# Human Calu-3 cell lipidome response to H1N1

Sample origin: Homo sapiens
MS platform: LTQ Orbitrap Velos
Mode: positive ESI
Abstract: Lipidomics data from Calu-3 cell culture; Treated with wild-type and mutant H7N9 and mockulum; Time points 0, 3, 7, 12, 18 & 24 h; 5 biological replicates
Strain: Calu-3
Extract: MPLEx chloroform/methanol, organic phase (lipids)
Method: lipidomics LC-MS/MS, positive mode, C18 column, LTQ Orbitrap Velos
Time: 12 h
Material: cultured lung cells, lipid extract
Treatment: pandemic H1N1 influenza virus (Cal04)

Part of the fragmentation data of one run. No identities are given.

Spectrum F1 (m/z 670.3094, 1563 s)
-----
311.028/35
429.190/18
610.423/33
612.794/30
614.299/47
626.314/27
652.320/100
653.227/35
653.935/21
661.670/25
-----

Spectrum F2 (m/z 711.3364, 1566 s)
-----
565.510/26
612.968/25
613.703/37
625.778/29
631.556/32
653.274/100
674.591/28
692.606/65
693.424/40
694.252/46
-----

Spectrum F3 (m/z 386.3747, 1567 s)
-----
214.936/2
217.818/2
219.818/2
230.147/2
297.277/5
310.314/4
324.324/10
325.330/100
354.300/14
368.313/4
-----

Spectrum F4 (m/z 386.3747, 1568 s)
-----
242.209/3
297.282/6
324.333/8
325.290/100
325.943/4
327.083/3
342.050/2
354.262/16
368.243/42
369.193/17
-----

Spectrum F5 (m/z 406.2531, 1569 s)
-----
346.069/5
388.254/14
389.228/4
390.217/100
391.198/76
-----

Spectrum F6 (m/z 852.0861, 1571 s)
-----
184.073/13
645.735/12
667.530/28
753.575/17
764.512/43
791.896/19
792.829/66
793.667/65
833.637/18
834.920/100
-----

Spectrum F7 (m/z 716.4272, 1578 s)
-----
191.081/10
207.028/62
410.235/100
508.845/31
510.077/30
511.056/17
548.110/64
604.293/23
656.434/9
660.504/41
-----

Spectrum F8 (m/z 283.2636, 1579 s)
-----
137.033/56
157.202/65
171.115/81
177.124/81
199.229/100
209.150/38
211.267/46
227.234/40
236.227/33
248.247/67
-----

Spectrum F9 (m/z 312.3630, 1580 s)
-----
311.295/20
312.260/1
312.298/15
312.363/100
-----

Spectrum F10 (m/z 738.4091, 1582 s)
-----
191.143/3
213.125/17
530.262/2
532.280/1
547.265/1
548.272/28
549.276/1
681.335/1
723.381/1
738.409/100
-----

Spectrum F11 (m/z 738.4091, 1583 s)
-----
213.030/2
530.253/3
532.249/2
548.265/49
549.244/3
680.603/1
681.411/2
694.400/3
695.375/3
738.411/100
-----

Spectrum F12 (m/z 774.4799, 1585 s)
-----
184.062/100
589.585/3
602.526/2
686.845/3
716.143/18
717.312/3
731.586/5
752.850/4
756.620/6
757.669/7
-----

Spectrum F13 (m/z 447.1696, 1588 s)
-----
140.984/17
289.207/51
307.194/22
369.215/18
387.254/30
388.182/15
389.132/14
391.107/41
411.187/19
429.229/100
-----

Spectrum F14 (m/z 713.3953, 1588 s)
-----
184.073/21
191.143/100
321.183/11
323.202/11
369.182/18
370.186/30
371.189/33
448.173/9
449.172/9
655.344/9
-----

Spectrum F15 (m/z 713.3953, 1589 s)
-----
431.182/12
615.630/13
640.443/13
653.466/100
654.812/32
655.701/18
657.387/12
677.239/13
695.635/19
696.532/46
-----

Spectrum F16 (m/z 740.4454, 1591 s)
-----
146.982/9
184.073/16
191.143/11
213.125/66
214.128/36
522.257/6
548.272/37
549.276/100
550.278/38
681.482/10
-----

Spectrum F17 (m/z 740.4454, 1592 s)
-----
213.124/6
522.422/6
531.271/7
533.442/8
548.244/35
549.273/100
550.262/43
680.563/4
681.523/24
723.371/6
-----

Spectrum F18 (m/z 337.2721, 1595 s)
-----
99.111/13
191.233/18
198.765/12
229.232/14
245.297/22
251.034/14
271.129/16
277.214/20
293.164/13
319.248/100
-----

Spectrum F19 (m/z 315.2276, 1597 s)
-----
117.097/39
187.158/100
192.873/15
195.130/13
199.149/10
255.149/27
259.170/21
269.194/27
297.172/89
300.155/8
-----

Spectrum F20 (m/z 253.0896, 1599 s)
-----
138.168/15
174.988/13
183.122/9
193.033/32
195.005/55
197.132/9
207.180/17
210.944/95
217.192/10
235.153/100
-----

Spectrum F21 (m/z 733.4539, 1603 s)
-----
183.973/100
185.126/10
463.160/9
604.479/7
648.515/11
670.521/8
673.389/15
675.241/17
714.992/19
715.865/8
-----

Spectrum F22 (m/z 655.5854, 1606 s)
-----
339.080/40
541.292/25
595.267/26
597.244/25
598.504/25
599.373/80
627.708/23
637.487/100
638.409/44
646.847/31
-----

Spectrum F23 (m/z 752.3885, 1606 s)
-----
191.143/4
213.125/12
506.189/5
532.204/8
562.252/38
696.325/4
720.398/9
722.341/100
737.363/4
752.388/63
-----

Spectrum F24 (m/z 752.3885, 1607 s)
-----
546.221/9
562.279/100
653.544/9
696.391/28
709.490/9
720.418/13
722.405/67
724.518/9
734.442/15
737.445/31
-----

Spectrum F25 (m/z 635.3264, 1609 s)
-----
163.112/40
219.174/79
271.205/31
279.114/27
335.177/19
361.096/23
467.138/53
523.201/100
579.264/54
635.326/18
-----

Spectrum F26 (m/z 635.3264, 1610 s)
-----
219.089/9
241.130/10
271.160/4
335.137/2
417.232/3
467.128/5
523.170/21
579.236/100
617.390/2
618.468/4
-----

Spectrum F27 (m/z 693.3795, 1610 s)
-----
124.999/2
177.223/2
184.073/100
185.077/12
315.227/10
316.232/4
407.491/2
437.216/3
505.347/4
633.309/9
-----

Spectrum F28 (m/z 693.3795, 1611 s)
-----
184.119/100
505.270/33
519.469/25
544.373/20
615.444/24
633.501/48
649.240/28
650.310/18
675.258/69
676.328/48
-----

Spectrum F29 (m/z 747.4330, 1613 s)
-----
184.007/100
185.079/12
478.928/15
563.666/6
628.155/9
689.168/13
704.393/6
712.538/6
729.499/8
730.325/7
-----

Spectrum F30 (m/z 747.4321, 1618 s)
-----
184.001/100
185.028/7
463.304/2
506.288/2
547.400/3
649.601/3
662.201/3
703.247/4
728.881/5
729.736/9
-----

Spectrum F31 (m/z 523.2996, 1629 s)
-----
117.022/10
193.062/8
221.082/9
247.191/2
297.152/3
309.132/8
325.157/42
401.172/100
445.225/3
505.255/5
-----

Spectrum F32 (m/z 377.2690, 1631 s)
-----
96.867/9
106.882/11
117.031/31
128.954/16
149.023/100
229.779/9
289.055/10
314.346/12
321.030/24
335.828/17
-----

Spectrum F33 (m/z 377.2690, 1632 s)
-----
195.147/60
219.198/16
247.139/18
265.196/12
271.253/15
317.001/16
318.262/12
321.090/34
333.051/26
359.222/100
-----

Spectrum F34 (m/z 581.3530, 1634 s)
-----
147.116/10
184.073/33
239.044/8
274.984/5
305.993/5
337.023/36
393.086/39
469.114/21
525.179/100
526.183/6
-----

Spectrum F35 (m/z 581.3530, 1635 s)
-----
184.083/12
396.456/6
521.094/14
523.304/8
524.262/5
525.249/100
526.372/8
562.483/7
563.435/50
564.363/15
-----

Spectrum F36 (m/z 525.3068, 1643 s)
-----
116.999/8
222.111/9
325.113/13
326.099/32
327.145/27
401.222/11
402.200/53
403.178/100
469.111/8
507.275/17
-----

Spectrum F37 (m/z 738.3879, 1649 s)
-----
532.239/44
548.320/100
549.307/3
639.520/3
680.423/6
681.419/15
682.406/56
695.455/7
719.584/4
721.581/3
-----

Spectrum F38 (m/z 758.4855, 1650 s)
-----
183.988/100
281.054/40
341.014/6
355.091/7
429.089/17
503.224/36
697.942/6
698.832/7
740.389/16
741.292/16
-----

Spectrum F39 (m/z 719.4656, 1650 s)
-----
135.080/10
136.083/4
149.096/5
184.073/100
185.077/10
191.143/80
192.146/62
193.149/13
663.329/5
664.334/5
-----

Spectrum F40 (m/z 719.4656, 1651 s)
-----
184.024/6
191.065/3
192.126/3
533.271/3
534.251/4
645.332/6
646.364/20
663.358/3
664.345/8
702.348/100
-----

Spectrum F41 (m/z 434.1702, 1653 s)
-----
208.940/3
210.910/13
320.917/27
322.892/100
323.961/3
324.950/31
386.130/16
399.270/3
417.317/9
418.198/6
-----

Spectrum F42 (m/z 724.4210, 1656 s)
-----
135.081/1
191.143/4
192.146/2
213.125/29
214.128/15
215.131/2
532.278/25
533.281/68
534.284/25
724.421/100
-----

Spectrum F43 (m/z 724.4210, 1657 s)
-----
213.065/3
532.346/42
533.316/100
534.288/29
535.283/3
-----

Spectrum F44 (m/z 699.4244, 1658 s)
-----
91.941/4
135.080/17
149.097/5
163.149/5
190.135/14
191.143/100
192.146/38
334.342/4
398.940/5
482.275/4
-----

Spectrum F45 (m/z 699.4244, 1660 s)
-----
327.357/7
399.048/8
509.239/10
587.440/17
643.327/100
647.295/7
656.343/5
676.324/6
677.312/8
683.146/7
-----

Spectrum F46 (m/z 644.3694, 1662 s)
-----
149.094/22
524.240/73
532.483/29
586.692/35
587.330/43
588.368/100
598.259/26
599.887/49
601.216/36
627.135/34
-----

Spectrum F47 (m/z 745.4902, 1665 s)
-----
184.062/100
505.201/8
554.219/22
555.307/51
588.503/11
685.685/10
700.594/26
710.351/9
726.996/17
727.634/15
-----

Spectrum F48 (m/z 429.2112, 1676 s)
-----
98.984/100
149.045/4
208.953/23
317.085/10
341.017/6
359.028/7
361.962/4
370.963/3
371.958/4
429.209/44
-----

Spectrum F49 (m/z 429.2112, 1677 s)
-----
208.864/9
283.022/1
317.036/6
318.894/100
319.903/2
340.951/13
369.319/1
370.934/5
402.002/4
411.350/4
-----

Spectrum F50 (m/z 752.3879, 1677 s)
-----
213.125/4
245.115/4
530.262/11
546.257/3
562.252/52
694.347/2
695.317/4
708.361/4
709.367/10
752.388/100
-----

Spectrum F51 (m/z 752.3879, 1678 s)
-----
477.355/3
530.230/67
546.267/11
562.249/100
653.585/7
694.225/9
695.385/10
696.343/12
708.382/49
709.373/22
-----

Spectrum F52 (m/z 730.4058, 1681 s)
-----
135.081/14
149.096/9
151.075/19
177.127/21
184.073/100
191.143/80
205.122/53
207.138/38
238.216/26
266.211/21
-----

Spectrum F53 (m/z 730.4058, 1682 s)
-----
238.228/33
266.252/83
496.381/44
524.403/41
540.429/20
670.549/31
674.412/100
702.434/57
711.895/25
712.553/43
-----

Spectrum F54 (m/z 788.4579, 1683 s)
-----
184.009/100
503.264/19
504.362/9
506.210/10
508.311/8
603.739/50
729.616/25
744.364/9
752.374/9
770.471/38
-----

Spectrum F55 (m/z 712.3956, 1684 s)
-----
522.315/13
600.637/8
626.869/5
628.067/6
652.548/8
653.549/6
656.395/22
684.449/100
685.338/6
694.481/6
-----

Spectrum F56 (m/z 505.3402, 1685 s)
-----
405.348/11
417.352/9
420.172/14
423.363/9
445.413/15
446.537/14
487.399/100
488.368/54
496.760/97
497.418/19
-----

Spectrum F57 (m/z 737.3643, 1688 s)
-----
184.073/3
213.125/2
215.104/2
504.209/7
532.241/13
545.249/10
680.293/1
694.345/100
722.342/2
737.357/6
-----

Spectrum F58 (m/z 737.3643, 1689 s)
-----
545.192/4
546.296/1
680.260/5
681.310/3
693.272/1
694.372/100
695.435/5
718.408/2
719.537/1
722.438/2
-----

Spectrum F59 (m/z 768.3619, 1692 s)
-----
146.982/14
184.073/100
199.168/7
227.200/6
562.251/6
578.223/24
670.473/5
710.319/5
725.346/4
768.358/36
-----

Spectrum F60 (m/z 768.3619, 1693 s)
-----
184.056/10
546.215/79
562.333/9
578.210/47
579.053/8
670.671/15
709.528/100
711.363/8
712.293/14
725.476/16
-----

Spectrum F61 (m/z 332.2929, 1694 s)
-----
203.162/5
227.194/6
244.092/10
247.082/4
254.072/5
263.946/4
286.139/7
290.286/100
314.146/33
315.150/19
-----

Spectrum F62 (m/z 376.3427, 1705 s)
-----
256.111/21
288.089/82
310.300/15
314.363/39
315.282/31
316.736/33
328.865/25
332.110/23
346.284/19
358.376/100
-----

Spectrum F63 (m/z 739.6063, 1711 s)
-----
405.228/44
455.344/47
549.329/65
641.653/47
665.467/67
681.602/55
696.354/78
703.297/49
720.996/56
721.645/100
-----

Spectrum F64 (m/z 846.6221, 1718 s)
-----
661.671/100
662.579/14
679.483/10
759.889/13
761.637/11
787.483/29
788.558/10
828.515/28
829.341/15
846.624/75
-----

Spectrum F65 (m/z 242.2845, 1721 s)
-----
172.167/10
178.216/11
182.103/21
183.060/8
200.067/18
201.160/19
206.194/16
214.102/6
224.179/44
225.174/100
-----

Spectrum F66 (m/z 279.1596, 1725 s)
-----
71.090/14
148.970/22
166.916/35
205.013/86
223.095/26
237.932/21
250.954/33
261.125/56
262.138/17
279.156/100
-----

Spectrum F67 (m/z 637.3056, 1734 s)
-----
147.116/1
184.073/2
239.047/1
295.109/1
337.023/7
393.086/17
469.118/5
525.180/42
581.242/100
637.305/16
-----

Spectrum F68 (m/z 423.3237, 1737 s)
-----
335.228/10
361.358/8
363.162/12
367.239/48
380.231/7
382.328/18
387.452/14
405.261/100
406.273/46
414.828/25
-----

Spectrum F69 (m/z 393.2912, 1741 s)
-----
263.180/12
280.207/8
319.209/14
333.306/8
334.292/8
335.343/13
337.049/14
357.403/21
363.448/15
375.238/100
-----

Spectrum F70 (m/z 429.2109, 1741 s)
-----
98.984/78
149.045/2
208.953/39
317.085/13
318.922/7
341.018/5
359.028/8
370.964/4
371.958/3
429.210/100
-----

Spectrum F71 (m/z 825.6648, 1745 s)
-----
423.283/46
424.256/100
425.374/62
618.616/5
640.719/5
740.579/5
765.684/4
766.648/11
807.464/14
808.389/6
-----

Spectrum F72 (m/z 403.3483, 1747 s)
-----
176.153/6
254.200/4
343.238/4
357.318/5
365.287/5
366.344/30
367.318/66
383.359/6
384.346/50
385.334/100
-----

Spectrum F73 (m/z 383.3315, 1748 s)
-----
163.143/14
175.168/8
189.186/10
219.162/10
229.156/17
231.082/7
323.196/100
341.236/18
365.398/81
366.322/25
-----

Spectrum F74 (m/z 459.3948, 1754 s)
-----
395.700/7
399.260/13
400.384/17
403.238/100
417.039/7
423.282/8
441.367/65
442.438/21
443.190/7
450.763/11
-----

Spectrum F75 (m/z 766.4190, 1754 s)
-----
133.086/6
146.982/12
184.073/72
327.174/7
328.181/5
548.247/5
583.497/4
668.473/64
707.501/9
766.419/100
-----

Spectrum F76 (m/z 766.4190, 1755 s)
-----
184.038/8
481.282/7
548.328/11
625.558/13
667.398/8
668.536/100
707.546/56
747.827/10
748.572/21
749.580/61
-----

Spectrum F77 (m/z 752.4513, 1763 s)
-----
152.007/15
219.174/17
314.111/47
315.114/28
370.174/16
371.177/15
532.278/17
533.280/40
534.284/11
752.453/100
-----

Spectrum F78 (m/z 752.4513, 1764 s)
-----
241.152/3
314.043/32
315.050/21
370.127/12
371.140/9
532.287/45
533.287/100
534.272/23
588.381/4
589.389/7
-----

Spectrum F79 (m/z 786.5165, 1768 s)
-----
183.947/100
185.956/8
503.070/9
701.199/10
726.482/8
727.710/9
730.319/10
743.452/9
768.657/22
770.601/8
-----

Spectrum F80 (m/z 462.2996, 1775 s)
-----
120.982/9
121.978/3
137.001/40
138.993/13
148.989/3
162.009/92
163.004/26
178.027/100
179.035/54
179.996/2
-----

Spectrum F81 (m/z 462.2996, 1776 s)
-----
120.924/3
122.079/1
136.940/20
161.958/36
163.017/3
177.967/100
178.947/13
404.338/2
444.215/4
445.299/3
-----

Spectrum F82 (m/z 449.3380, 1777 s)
-----
243.052/19
255.090/43
267.251/12
371.241/84
389.351/28
393.151/42
413.433/19
417.469/13
431.300/100
432.245/24
-----

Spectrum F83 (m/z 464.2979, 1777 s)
-----
122.980/10
138.999/39
140.991/13
162.009/5
164.007/97
165.002/25
178.027/4
180.026/100
181.033/52
407.250/7
-----

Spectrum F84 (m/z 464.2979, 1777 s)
-----
138.916/23
163.909/35
179.010/6
179.928/100
180.906/9
406.280/5
407.206/13
408.223/13
422.137/9
446.483/6
-----

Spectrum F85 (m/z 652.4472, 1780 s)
-----
199.001/27
213.213/22
226.962/29
269.064/25
367.377/23
369.071/100
591.043/18
630.935/23
634.459/63
635.247/26
-----

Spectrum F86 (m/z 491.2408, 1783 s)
-----
207.976/3
208.984/5
223.978/9
224.979/100
263.237/2
371.182/2
450.895/2
487.209/12
489.224/41
491.240/61
-----

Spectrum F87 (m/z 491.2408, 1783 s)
-----
371.254/2
403.232/2
460.286/2
471.340/3
472.572/3
473.473/3
486.233/6
487.319/9
488.323/21
489.219/100
-----

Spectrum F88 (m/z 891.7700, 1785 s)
-----
607.460/59
771.547/18
804.496/100
831.987/15
832.611/60
833.628/18
859.922/15
873.506/47
874.447/16
882.631/26
-----

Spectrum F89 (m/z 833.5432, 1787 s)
-----
125.000/3
130.874/1
163.111/4
184.073/100
185.077/14
186.077/2
219.174/15
552.343/7
746.488/4
770.508/6
-----

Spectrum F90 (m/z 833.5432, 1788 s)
-----
648.104/17
686.436/22
704.459/60
746.355/23
760.406/22
770.575/32
774.673/25
815.594/47
816.499/18
833.554/100
-----

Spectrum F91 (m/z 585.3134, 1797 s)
-----
300.776/10
302.093/7
439.372/9
461.286/100
462.384/11
525.318/11
542.323/8
566.260/15
567.306/39
568.238/9
-----

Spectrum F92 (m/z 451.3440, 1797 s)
-----
244.941/15
333.180/69
366.764/20
391.360/17
395.117/33
407.231/10
410.234/17
415.439/18
433.289/100
434.360/26
-----

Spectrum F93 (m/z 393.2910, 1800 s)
-----
149.023/100
150.026/86
151.028/39
166.054/4
167.034/7
168.037/7
221.184/3
339.201/3
366.267/3
393.296/4
-----

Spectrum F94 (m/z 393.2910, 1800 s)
-----
113.120/32
114.075/21
148.989/62
149.985/64
151.024/33
168.030/16
262.098/17
279.159/14
280.139/65
281.142/100
-----

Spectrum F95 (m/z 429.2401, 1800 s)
-----
98.984/100
149.044/2
159.080/2
208.953/47
318.921/9
341.017/7
359.028/9
361.957/2
370.961/5
371.956/5
-----

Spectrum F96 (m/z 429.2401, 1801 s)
-----
208.950/7
309.278/2
318.884/100
319.824/5
340.965/12
370.947/3
388.287/2
402.096/2
411.164/11
419.491/2
-----

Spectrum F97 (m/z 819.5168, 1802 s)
-----
513.341/47
657.686/63
664.598/48
673.701/80
695.750/100
703.177/64
760.592/67
766.740/69
775.193/53
801.533/76
-----

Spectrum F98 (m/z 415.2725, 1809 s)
-----
171.005/3
172.009/2
189.016/5
190.019/4
191.021/1
301.141/14
302.144/35
303.147/14
415.272/100
-----

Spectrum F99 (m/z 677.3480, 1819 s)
-----
265.009/13
371.235/15
397.068/13
489.333/12
589.320/11
592.170/34
617.405/14
633.346/16
635.431/23
659.347/100
-----

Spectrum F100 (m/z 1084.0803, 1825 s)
-----
603.080/67
797.364/39
799.879/34
870.025/77
999.452/64
1022.680/42
1023.328/39
1046.208/36
1065.930/100
1067.388/43
-----
